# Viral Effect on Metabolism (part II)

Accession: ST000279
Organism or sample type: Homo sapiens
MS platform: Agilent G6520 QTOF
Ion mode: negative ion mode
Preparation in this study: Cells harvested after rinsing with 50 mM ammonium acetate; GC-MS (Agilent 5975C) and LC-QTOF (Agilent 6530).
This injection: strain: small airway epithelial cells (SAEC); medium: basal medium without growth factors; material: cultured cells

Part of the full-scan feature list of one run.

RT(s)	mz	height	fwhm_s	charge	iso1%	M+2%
283	125.013	1.2e3	16	-	-	-
284	196.059	1.1e3	23	-	-	-
285	624.199	2.0e3	16	1	37	-
285	415.040	1.4e3	81	-	-	-
286	269.246	1.7e3	107	-	-	-
286	132.013	1.2e3	141	-	-	-
286	421.048	1.2e3	16	-	-	-
287	230.988	3.4e3	28	-	-	-
287	340.143	1.7e3	29	-	-	-
287	268.155	1.3e3	13	-	-	-
287	194.987	1.2e3	21	-	-	-
288	506.188	2.8e3	11	-	-	-
288	744.952	1.6e3	236	-	-	-
288	453.091	1.3e3	19	-	-	-
288	407.059	1.2e3	19	-	-	-
289	380.975	2.3e3	242	-	-	-
289	316.116	1.8e3	26	-	-	-
289	318.093	1.2e3	8	-	-	-
289	221.023	1.1e3	6	-	-	-
290	261.058	1.9e3	12	-	-	-
290	448.265	1.1e3	9	-	-	-
291	115.065	2.8e3	42	-	-	-
291	334.142	1.3e3	221	-	-	-
292	271.029	1.5e3	19	-	-	-
292	287.100	1.4e3	31	-	-	-
292	311.172	1.2e3	16	-	-	-
293	376.143	2.5e3	19	-	-	-
293	325.183	1.5e3	19	-	-	-
293	248.052	1.4e3	9	-	-	-
293	1155.726	1.3e3	19	-	-	-
293	237.089	1.2e3	46	-	-	-
294	147.045	2.7e3	20	-	-	-
294	326.127	2.0e3	23	-	-	-
294	546.201	1.2e3	18	-	-	-
294	263.101	1.2e3	31	-	-	-
294	242.077	1.2e3	6	-	-	-
295	447.271	1.3e3	53	-	-	-
296	171.009	1.6e3	20	-	-	-
296	307.016	1.3e3	15	-	-	-
296	173.119	1.2e3	23	-	-	-
296	1173.686	1.1e3	21	1	68	-
297	283.086	1.8e3	34	-	-	-
297	383.118	1.2e3	30	-	-	-
298	330.981	2.8e3	47	-	-	-
298	248.048	1.9e3	5	-	-	-
298	567.180	1.6e3	17	1	32	-
298	1149.689	1.6e3	19	1	64	-
298	127.051	1.3e3	44	-	-	-
298	388.132	1.2e3	23	-	-	-
298	530.965	1.2e3	63	-	-	-
299	263.044	2.3e3	36	-	-	-
299	433.292	2.0e3	144	-	-	-
299	490.162	1.7e3	15	-	-	-
299	390.151	1.4e3	12	-	-	-
300	644.958	1.9e3	208	-	-	-
300	130.060	1.5e3	13	-	-	-
300	397.136	1.2e3	134	-	-	-
301	360.115	3.3e3	27	1	28	-
301	623.321	1.3e3	14	-	-	-
302	188.037	1.4e3	27	-	-	-
303	115.068	2.1e3	8	-	-	-
303	130.074	1.7e3	9	-	-	-
303	311.167	1.3e3	22	-	-	-
303	116.997	1.2e3	32	-	-	-
303	390.146	1.2e3	13	-	-	-
303	433.147	1.1e3	21	-	-	-
304	621.305	2.6e3	26	-	-	-
304	275.105	2.1e3	35	-	-	-
304	287.101	1.4e3	36	-	-	-
304	352.036	1.2e3	62	-	-	-
304	407.172	1.1e3	13	-	-	-
305	261.053	3.2e3	30	-	-	-
305	142.066	1.8e3	19	-	-	-
305	581.367	1.6e3	133	-	-	-
305	414.252	1.4e3	165	-	-	-
305	289.074	1.3e3	24	-	-	-
305	286.048	1.2e3	12	-	-	-
306	234.049	1.7e3	26	-	-	-
306	347.011	1.3e3	81	-	-	-
306	159.098	1.1e3	19	-	-	-
307	374.126	2.0e3	29	-	-	-
307	794.949	2.0e3	242	-	-	-
307	372.111	1.5e3	35	-	-	-
307	583.336	1.1e3	12	-	-	-
308	304.066	1.7e3	21	-	-	-
308	291.099	1.6e3	46	-	-	-
308	132.999	1.5e3	59	-	-	-
309	1168.703	1.6e3	25	1	64	36
310	344.982	1.4e3	7	-	-	-
311	344.986	1.4e3	35	-	-	-
312	61.989	3.4e3	91	-	-	-
312	325.023	2.9e3	28	-	-	-
312	494.968	1.9e3	244	-	-	-
312	544.965	1.8e3	212	-	-	-
312	271.025	1.7e3	14	-	-	-
312	432.262	1.5e3	144	-	-	-
312	192.070	1.4e3	46	-	-	-
312	301.069	1.3e3	43	-	-	-
312	598.307	1.3e3	26	-	-	-
312	397.140	1.1e3	7	-	-	-
313	394.975	2.0e3	91	-	-	-
313	271.021	1.6e3	12	-	-	-
314	205.054	2.1e3	14	1	20	-
314	269.044	1.5e3	30	-	-	-
315	1167.701	2.0e3	28	-	-	-
315	156.951	1.1e3	27	-	-	-
316	233.002	2.1e3	12	-	-	-
316	171.102	1.9e3	46	-	-	-
316	248.054	1.8e3	12	-	-	-
316	115.073	1.7e3	12	-	-	-
316	174.959	1.1e3	28	-	-	-
316	328.145	1.1e3	10	-	-	-
317	205.058	2.0e3	5	-	-	-
318	276.049	1.3e3	33	-	-	-
319	351.094	2.1e3	88	-	-	-
319	480.971	1.5e3	76	-	-	-
319	347.087	1.1e3	27	-	-	-
320	838.557	2.9e3	17	1	43	-
320	261.127	1.3e3	15	-	-	-
320	843.592	1.1e3	24	-	-	-
321	840.573	3.0e3	17	1	47	-
321	401.126	1.3e3	20	-	-	-
322	183.008	1.3e3	5	-	-	-
322	263.104	1.1e3	19	-	-	-
323	842.589	2.7e3	17	-	-	-
323	816.569	2.2e3	22	1	37	-
323	834.525	1.7e3	20	1	61	-
324	115.041	2.8e3	49	-	-	-
324	836.540	2.6e3	19	1	46	-
324	327.016	1.6e3	32	-	-	-
324	607.381	1.4e3	178	-	-	-
324	388.136	1.3e3	44	-	-	-
325	330.980	2.7e3	241	-	-	-
325	233.002	2.0e3	17	-	-	-
325	289.074	1.6e3	46	-	-	-
326	194.985	1.6e3	37	-	-	-
326	448.261	1.3e3	111	-	-	-
327	271.021	1.7e3	15	-	-	-
328	234.047	1.9e3	24	-	-	-
329	248.049	2.0e3	27	-	-	-
329	263.048	2.0e3	22	-	-	-
329	694.955	1.8e3	233	-	-	-
329	265.028	1.3e3	16	-	-	-
329	311.168	1.2e3	25	-	-	-
330	261.057	2.4e3	124	-	-	-
332	430.974	1.8e3	200	-	-	-
332	132.997	1.5e3	25	-	-	-
332	352.856	1.3e3	50	-	-	-
332	407.276	1.1e3	25	-	-	-
333	811.528	3.3e3	25	-	-	-
333	307.014	1.7e3	57	-	-	-
333	286.048	1.2e3	14	-	-	-
334	774.557	1.2e3	15	-	-	-
335	289.071	1.7e3	9	-	-	-
336	237.090	1.4e3	63	-	-	-
336	772.542	1.1e3	22	-	-	-
337	366.053	1.3e3	72	-	-	-
338	809.513	2.1e3	23	-	-	-
338	826.500	1.2e3	28	1	53	-
338	210.917	1.2e3	93	-	-	-
339	325.021	3.2e3	32	-	-	-
339	339.033	3.1e3	144	-	-	-
339	197.004	1.3e3	10	-	-	-
342	808.509	3.4e3	28	-	-	-
342	180.992	3.1e3	262	-	-	-
342	234.049	1.5e3	20	-	-	-
342	372.109	1.4e3	38	-	-	-
342	119.135	1.3e3	8	-	-	-
343	783.494	1.9e3	24	-	-	-
343	293.181	1.5e3	15	-	-	-
343	263.102	1.1e3	17	-	-	-
344	746.531	2.6e3	25	-	-	-
344	430.977	1.2e3	8	-	-	-
344	265.028	1.2e3	13	-	-	-
347	136.034	2.4e3	31	-	-	-
347	747.533	1.3e3	27	-	-	-
348	165.023	1.2e3	26	-	-	-
348	798.471	1.1e3	30	1	57	-
351	174.059	2.1e3	160	-	-	-
351	327.012	1.2e3	8	-	-	-
351	244.985	1.2e3	69	-	-	-
351	419.245	1.1e3	12	-	-	-
352	233.002	2.3e3	25	-	-	-
352	137.026	1.6e3	53	-	-	-
352	756.471	1.2e3	36	1	47	-
352	744.516	1.2e3	28	-	-	-
353	197.001	1.4e3	28	-	-	-
354	763.525	1.2e3	27	-	-	-
354	719.504	1.2e3	30	-	-	-
355	194.939	2.0e3	148	-	-	-
355	132.999	1.5e3	31	-	-	-
356	780.477	1.5e3	25	-	-	-
356	287.101	1.4e3	60	-	-	-
356	344.982	1.4e3	24	-	-	-
356	423.102	1.1e3	16	-	-	-
358	263.044	1.9e3	29	-	-	-
358	157.085	1.2e3	32	-	-	-
359	718.501	2.2e3	29	-	-	-
360	156.950	1.2e3	15	-	-	-
364	377.184	1.1e3	17	-	-	-
365	135.971	1.3e3	156	-	-	-
366	271.023	1.7e3	28	-	-	-
366	250.036	1.2e3	15	-	-	-
367	232.924	1.4e3	24	-	-	-
367	416.267	1.4e3	32	-	-	-
367	138.021	1.2e3	34	-	-	-
368	136.937	2.2e3	159	-	-	-
368	286.047	1.3e3	68	-	-	-
368	237.093	1.1e3	6	-	-	-
370	138.942	1.8e3	95	-	-	-
370	204.913	1.8e3	129	-	-	-
370	174.957	1.2e3	72	-	-	-
371	386.818	1.1e3	75	-	-	-
372	130.993	2.9e3	275	-	-	-
372	351.090	2.1e3	50	-	-	-
372	293.178	1.8e3	43	-	-	-
372	263.101	1.3e3	29	-	-	-
372	316.064	1.1e3	15	-	-	-
372	277.051	1.1e3	17	-	-	-
373	194.986	1.5e3	58	-	-	-
373	276.050	1.3e3	17	-	-	-
374	192.070	1.7e3	64	-	-	-
376	173.958	1.5e3	152	-	-	-
377	122.968	2.5e3	132	-	-	-
378	257.046	2.1e3	156	-	-	-
379	318.147	1.4e3	144	-	-	-
379	165.026	1.3e3	20	-	-	-
380	365.257	1.2e3	9	-	-	-
381	365.111	1.4e3	14	-	-	-
381	232.923	1.3e3	25	-	-	-
384	303.050	1.8e3	34	-	-	-
384	344.990	1.3e3	23	-	-	-
386	265.026	1.5e3	8	-	-	-
386	156.953	1.3e3	23	-	-	-
387	394.979	1.7e3	45	-	-	-
390	242.179	2.6e3	9	-	-	-
390	465.105	1.8e3	24	1	34	-
390	347.087	1.2e3	19	-	-	-
391	327.019	2.0e3	59	-	-	-
391	388.135	1.2e3	17	-	-	-
391	94.981	1.1e3	19	-	-	-
392	115.075	2.9e3	100	-	-	-
392	269.052	2.0e3	16	-	-	-
392	344.996	1.2e3	13	-	-	-
393	116.963	3.5e3	148	-	-	-
394	341.027	1.5e3	137	-	-	-
394	388.814	1.1e3	63	-	-	-
395	307.019	1.7e3	14	-	-	-
396	305.035	2.5e3	26	-	-	-
396	291.099	1.7e3	48	-	-	-
397	156.955	1.3e3	8	-	-	-
398	271.022	1.6e3	21	-	-	-
398	365.263	1.5e3	49	-	-	-
400	233.002	2.1e3	11	-	-	-
400	248.050	2.0e3	28	-	-	-
400	269.245	1.3e3	7	-	-	-
400	250.036	1.2e3	13	-	-	-
400	290.059	1.1e3	8	-	-	-
402	255.027	2.8e3	135	-	-	-
402	894.944	1.4e3	212	-	-	-
403	158.083	1.1e3	21	-	-	-
404	287.100	1.5e3	21	-	-	-
404	372.113	1.2e3	43	-	-	-
405	248.054	1.9e3	9	-	-	-
405	352.040	1.1e3	17	-	-	-
406	181.068	1.7e3	49	-	-	-
406	480.969	1.4e3	155	-	-	-
407	345.089	2.4e3	107	-	-	-
407	347.012	1.4e3	63	-	-	-
407	392.138	1.3e3	37	-	-	-
407	416.265	1.1e3	50	-	-	-
408	444.972	1.9e3	216	-	-	-
409	134.973	1.4e3	148	-	-	-
409	316.062	1.2e3	38	-	-	-
410	530.965	1.4e3	127	-	-	-
411	275.105	2.6e3	138	-	-	-
412	276.049	1.4e3	58	-	-	-
412	352.036	1.2e3	23	-	-	-
413	354.853	1.4e3	92	-	-	-
413	156.953	1.3e3	13	-	-	-
414	202.052	3.4e3	64	-	-	-
414	345.089	2.4e3	37	-	-	-
414	341.107	1.8e3	32	-	-	-
414	388.131	1.4e3	50	-	-	-
416	233.002	2.5e3	19	-	-	-
416	248.051	2.2e3	26	-	-	-
416	188.939	1.9e3	126	-	-	-
416	234.997	1.3e3	11	-	-	-
417	307.016	1.8e3	36	-	-	-
417	234.048	1.6e3	42	-	-	-
417	232.921	1.2e3	16	-	-	-
419	192.069	1.7e3	60	-	-	-
419	132.997	1.6e3	69	-	-	-
419	98.952	1.3e3	28	-	-	-
420	287.096	1.5e3	7	-	-	-
420	202.105	1.1e3	34	-	-	-
420	235.042	1.1e3	56	-	-	-
421	205.055	2.1e3	10	-	-	-
421	174.958	1.3e3	23	-	-	-
421	134.046	1.2e3	24	-	-	-
423	220.065	2.0e3	139	-	-	-
423	365.108	1.8e3	93	-	-	-
423	383.118	1.4e3	25	-	-	-
423	291.103	1.3e3	31	-	-	-
424	269.045	1.9e3	26	-	-	-
424	289.116	1.1e3	6	-	-	-
424	365.258	1.1e3	6	-	-	-
425	433.290	1.5e3	29	-	-	-
425	244.985	1.1e3	21	-	-	-
426	116.998	1.4e3	96	-	-	-
426	316.068	1.4e3	19	-	-	-
426	347.013	1.2e3	21	-	-	-
427	158.085	1.2e3	10	-	-	-
428	344.982	1.6e3	52	-	-	-
428	132.936	1.4e3	104	-	-	-
428	265.027	1.4e3	17	-	-	-
428	301.070	1.2e3	42	-	-	-
429	330.121	2.4e3	16	-	-	-
429	156.951	1.1e3	22	-	-	-
430	341.110	1.3e3	19	-	-	-
430	300.113	1.2e3	47	-	-	-
431	165.022	1.2e3	32	-	-	-
432	957.968	3.3e3	4	-	-	-
432	263.043	2.4e3	57	-	-	-
432	956.974	2.2e3	4	-	-	-
432	293.178	2.0e3	77	-	-	-
432	311.168	2.0e3	139	-	-	-
432	325.184	1.8e3	219	-	-	-
432	269.247	1.7e3	155	-	-	-
432	137.027	1.5e3	5	-	-	-
432	447.270	1.3e3	44	-	-	-
432	397.131	1.3e3	24	-	-	-
432	273.008	1.3e3	12	-	-	-
433	337.234	2.1e3	244	1	36	-
433	262.073	2.0e3	99	-	-	-
433	365.100	1.6e3	11	-	-	-
433	140.033	1.5e3	21	-	-	-
433	419.242	1.1e3	17	-	-	-
434	287.101	1.6e3	71	-	-	-
434	269.243	1.3e3	9	-	-	-
435	365.262	1.6e3	39	-	-	-
435	287.098	1.5e3	9	-	-	-
435	325.028	1.3e3	7	-	-	-
436	190.054	1.7e3	91	-	-	-
436	223.013	1.7e3	27	-	-	-
436	273.011	1.3e3	10	-	-	-
436	289.072	1.2e3	8	-	-	-
437	359.068	2.5e3	52	-	-	-
437	158.082	1.3e3	42	-	-	-
437	134.047	1.2e3	35	-	-	-
439	330.115	2.5e3	4	-	-	-
440	74.025	2.8e3	42	-	-	-
440	341.012	1.5e3	16	-	-	-
440	439.181	1.3e3	12	-	-	-
441	275.104	1.4e3	10	-	-	-
441	237.092	1.1e3	81	-	-	-
443	344.101	1.4e3	20	-	-	-
444	280.983	3.0e3	104	-	-	-
444	119.135	1.3e3	7	-	-	-
445	117.057	2.7e3	83	-	-	-
445	391.091	1.6e3	24	-	-	-
445	389.040	1.2e3	13	-	-	-
447	330.101	2.6e3	6	-	-	-
447	242.075	1.5e3	26	-	-	-
448	144.996	2.0e3	49	-	-	-
450	124.995	2.6e3	48	-	-	-
450	449.128	1.5e3	47	-	-	-
450	365.267	1.2e3	9	-	-	-
452	455.181	1.5e3	52	-	-	-
452	513.111	1.4e3	30	-	-	-
452	499.136	1.2e3	46	-	-	-
453	352.856	1.3e3	143	-	-	-
455	330.097	3.2e3	25	-	-	-
455	331.087	2.6e3	51	-	-	-
456	291.124	2.0e3	41	-	-	-
457	119.136	1.2e3	21	-	-	-
457	439.187	1.2e3	24	-	-	-
458	426.155	1.2e3	54	-	-	-
459	833.239	1.4e3	40	-	-	-
460	319.026	1.9e3	56	-	-	-
464	665.188	3.4e3	43	-	-	-
464	359.131	1.7e3	48	-	-	-
465	384.143	3.3e3	51	-	-	-
465	389.038	1.2e3	17	-	-	-
466	194.057	1.4e3	57	-	-	-
467	388.814	1.2e3	39	-	-	-
467	273.012	1.2e3	9	-	-	-
467	146.173	1.1e3	21	-	-	-
469	174.060	1.3e3	9	-	-	-
471	427.174	1.3e3	20	-	-	-
471	279.004	1.2e3	15	-	-	-
472	594.963	1.7e3	225	-	-	-
472	447.270	1.1e3	15	-	-	-
473	168.046	3.5e3	64	-	-	-
473	519.119	2.8e3	50	1	31	-
473	344.097	1.8e3	51	-	-	-
473	433.291	1.2e3	29	-	-	-
474	124.995	2.4e3	21	-	-	-
474	435.115	1.5e3	20	-	-	-
475	439.187	1.2e3	15	-	-	-
